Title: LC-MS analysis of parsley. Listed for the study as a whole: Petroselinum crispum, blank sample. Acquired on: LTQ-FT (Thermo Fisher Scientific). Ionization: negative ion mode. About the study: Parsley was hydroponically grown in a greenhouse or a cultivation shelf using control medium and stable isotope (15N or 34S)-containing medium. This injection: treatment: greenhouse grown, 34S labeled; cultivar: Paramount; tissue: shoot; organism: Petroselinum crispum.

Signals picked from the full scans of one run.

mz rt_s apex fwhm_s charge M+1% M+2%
1299.293 3011 7.0e4 48 1 67 23
777.225 3011 5.1e4 14 1 38 -
767.411 3011 3.3e4 14 1 39 -
581.623 3011 2.7e4 14 - - -
526.233 3011 2.4e4 16 - - -
650.051 3011 2.4e4 6 - - -
613.938 3011 2.1e4 6 - - -
690.678 3011 1.9e4 8 - - -
552.545 3011 1.7e4 8 - - -
607.334 3013 2.1e4 21 - - -
689.173 3014 5.3e4 19 1 37 12
593.282 3014 3.3e4 14 1 38 -
1005.477 3014 2.8e4 12 1 44 -
639.230 3014 1.9e4 16 1 21 -
547.277 3014 1.7e4 14 - - -
1127.384 3017 3.0e4 19 1 53 27
689.303 3017 2.2e4 14 1 39 -
915.446 3019 6.9e4 11 1 40 -
445.209 3019 3.7e4 17 1 22 14
591.173 3019 3.0e4 16 - - -
581.600 3019 2.9e4 11 - - -
941.461 3019 2.1e4 12 1 46 -
1117.363 3019 2.0e4 15 1 57 -
1203.364 3021 2.2e4 13 1 55 23
489.104 3021 1.9e4 18 - - -
565.324 3023 3.3e4 20 1 35 -
1093.342 3023 3.1e4 19 1 60 -
1117.545 3023 3.0e4 13 1 62 -
489.198 3025 9.0e4 17 1 21 -
443.193 3025 6.7e4 20 1 18 -
653.173 3025 4.8e4 15 1 37 -
1343.319 3025 3.2e4 13 1 89 25
519.318 3025 2.7e4 20 1 28 -
581.581 3025 2.6e4 13 - - -
1179.343 3025 2.2e4 15 1 71 -
999.300 3027 7.5e4 13 1 41 14
607.167 3027 6.6e4 11 1 25 -
1257.318 3027 2.2e4 11 1 72 -
681.371 3029 9.5e4 17 1 31 7
965.331 3029 8.8e4 15 1 52 -
613.251 3029 3.3e4 13 1 42 -
1125.274 3031 5.9e4 11 1 53 -
961.299 3031 4.8e4 15 1 51 -
703.282 3031 4.6e4 13 1 30 -
633.183 3031 4.6e4 17 1 37 -
753.392 3031 2.7e4 29 1 47 -
973.227 3031 2.2e4 11 1 42 -
951.195 3031 1.7e4 15 2 64 -
491.214 3033 8.4e4 19 1 27 -
1009.321 3033 3.6e4 11 1 46 -
1097.409 3033 2.7e4 17 1 62 30
480.450 3033 2.3e4 24 - - -
625.308 3033 1.9e4 17 - - -
883.231 3033 1.7e4 15 1 47 -
1197.260 3036 7.9e4 26 1 56 22
481.172 3036 5.0e4 17 1 31 -
526.203 3036 3.2e4 13 - - -
581.593 3036 3.1e4 24 - - -
554.218 3036 2.7e4 11 - - -
613.907 3036 2.7e4 22 - - -
690.639 3036 2.4e4 20 - - -
736.684 3036 2.2e4 11 - - -
1381.248 3036 1.9e4 24 - - -
1071.321 3038 5.8e4 13 1 47 18
999.281 3038 3.8e4 13 1 53 -
480.455 3038 2.1e4 20 - - -
1051.201 3038 2.0e4 20 1 43 -
939.314 3040 8.1e4 13 1 42 15
421.209 3040 3.5e4 18 - - -
1360.282 3040 3.5e4 15 2 134 -
1144.227 3040 3.4e4 15 2 123 -
526.191 3040 2.5e4 32 - - -
991.217 3040 2.3e4 20 1 51 -
649.988 3040 2.1e4 21 - - -
552.505 3040 1.9e4 15 - - -
373.187 3040 1.8e4 28 - - -
776.152 3042 9.2e4 15 2 83 -
1403.283 3042 5.4e4 15 2 133 -
689.173 3042 2.4e4 20 1 43 -
1418.287 3042 2.1e4 13 2 137 -
842.676 3042 1.9e4 22 2 51 -
526.185 3042 1.8e4 30 - - -
1207.280 3042 1.7e4 26 1 58 -
311.057 3044 9.6e4 22 1 15 -
739.189 3044 2.8e4 20 1 37 -
1035.143 3044 2.3e4 22 - - -
552.518 3044 1.8e4 15 - - -
563.105 3046 6.6e4 24 1 20 -
975.316 3046 4.2e4 15 1 42 18
1093.247 3046 3.8e4 15 1 63 23
526.204 3046 2.8e4 11 - - -
953.331 3046 2.4e4 13 1 56 -
699.179 3046 2.0e4 28 1 44 -
1019.269 3049 5.1e4 17 1 56 16
617.152 3049 2.5e4 26 1 39 -
963.316 3049 2.3e4 28 1 54 -
435.224 3049 1.7e4 13 - - -
611.256 3051 4.6e4 17 1 22 -
531.152 3051 3.2e4 17 1 26 -
1033.284 3053 3.6e4 13 1 52 -
975.243 3053 2.1e4 19 1 62 -
957.232 3053 2.0e4 17 1 52 -
515.178 3055 8.2e4 12 1 21 -
597.183 3057 5.2e4 32 1 30 -
705.204 3057 4.4e4 12 1 38 -
1097.373 3057 4.2e4 12 1 59 22
563.141 3057 3.9e4 28 - - -
667.318 3057 2.6e4 19 1 29 -
905.367 3057 1.7e4 12 1 45 -
761.230 3059 4.5e4 12 1 38 -
661.271 3059 2.5e4 19 1 30 -
413.146 3061 2.1e4 17 1 23 -
489.198 3065 8.9e4 20 1 22 -
443.193 3065 5.6e4 22 1 24 -
1019.341 3065 3.4e4 34 1 56 17
679.355 3065 3.2e4 39 1 40 -
423.224 3065 1.9e4 19 1 18 -
526.177 3070 2.0e4 18 - - -
581.563 3070 1.9e4 18 - - -
1003.462 3070 1.7e4 15 1 56 -
569.188 3072 2.5e4 15 1 30 -
883.231 3072 2.1e4 24 1 52 -
587.141 3072 2.0e4 28 1 28 -
1283.295 3074 6.6e4 15 1 61 25
991.311 3074 3.7e4 17 1 57 28
1227.269 3074 2.8e4 37 1 62 24
1253.286 3074 2.8e4 15 1 71 26
581.578 3074 2.4e4 32 - - -
526.193 3074 2.4e4 13 - - -
1313.270 3074 2.1e4 17 1 64 28
613.890 3074 2.1e4 11 - - -
931.253 3074 1.7e4 15 1 43 24
480.438 3074 1.7e4 15 - - -
481.230 3076 4.3e4 17 1 21 -
983.343 3076 3.4e4 15 1 46 -
1121.277 3076 2.8e4 20 1 61 30
839.392 3076 2.4e4 19 1 33 -
953.331 3076 2.2e4 13 - - -
621.183 3076 1.8e4 17 1 31 -
435.224 3079 4.2e4 15 1 22 -
1225.291 3079 4.1e4 15 1 64 -
284.033 3079 4.0e4 22 1 15 -
1183.374 3079 2.5e4 13 1 67 -
633.183 3081 6.7e4 20 1 33 -
761.230 3081 4.9e4 15 1 37 12
581.591 3081 2.1e4 17 - - -
526.202 3081 1.9e4 17 - - -
650.011 3081 1.9e4 15 - - -
1223.385 3083 5.2e4 17 1 70 28
581.571 3083 2.1e4 15 - - -
691.262 3083 1.7e4 17 1 42 -
651.324 3087 8.8e4 15 1 31 -
772.209 3087 2.7e4 13 1 31 -
995.307 3087 1.9e4 13 1 39 -
613.251 3089 9.4e4 13 1 35 6
511.146 3089 4.6e4 17 1 20 -
551.345 3089 1.8e4 15 1 24 -
577.215 3092 8.9e4 19 1 21 5
533.225 3092 5.3e4 26 1 24 -
1021.263 3092 2.5e4 20 1 65 21
1125.330 3092 1.9e4 21 1 53 -
1111.223 3092 1.7e4 24 - - -
1199.264 3094 2.6e4 41 - - -
423.224 3096 6.7e4 15 1 19 -
469.230 3096 3.7e4 13 1 21 -
767.371 3096 3.6e4 39 1 40 -
971.342 3096 3.4e4 13 1 38 17
537.126 3096 2.5e4 19 1 21 -
466.199 3096 2.2e4 17 1 22 -
547.146 3098 8.6e4 15 - - -
593.152 3098 5.2e4 17 1 31 -
699.251 3098 2.3e4 17 1 50 -
647.293 3098 2.2e4 19 1 32 -
651.156 3098 2.1e4 13 - - -
1139.310 3100 7.4e4 13 1 55 20
969.232 3100 1.9e4 24 1 54 -
1019.341 3102 3.0e4 19 1 43 13
733.199 3102 3.0e4 17 1 34 9
581.582 3102 1.8e4 39 - - -
1183.394 3102 1.7e4 13 1 50 19
1121.278 3104 3.2e4 19 1 63 -
769.163 3104 3.0e4 15 1 36 -
579.303 3104 2.5e4 15 1 35 -
633.183 3106 5.3e4 19 1 27 -
849.247 3106 3.6e4 15 1 40 10
993.290 3106 3.6e4 33 1 50 12
1109.300 3106 2.0e4 10 1 38 16
593.209 3108 2.4e4 15 1 28 -
1033.341 3108 2.2e4 13 1 44 -
883.230 3111 6.2e4 15 1 43 13
805.331 3111 1.7e4 15 1 39 -
959.247 3111 1.7e4 13 1 54 -
811.209 3113 5.8e4 13 1 33 10
797.230 3113 3.2e4 19 1 49 -
763.246 3113 2.5e4 17 1 39 -
1091.289 3113 2.0e4 19 1 57 16
397.151 3115 7.8e4 17 1 15 -
989.258 3115 3.6e4 17 1 51 16
883.288 3115 2.4e4 15 1 32 -
575.272 3117 2.5e4 20 1 28 -
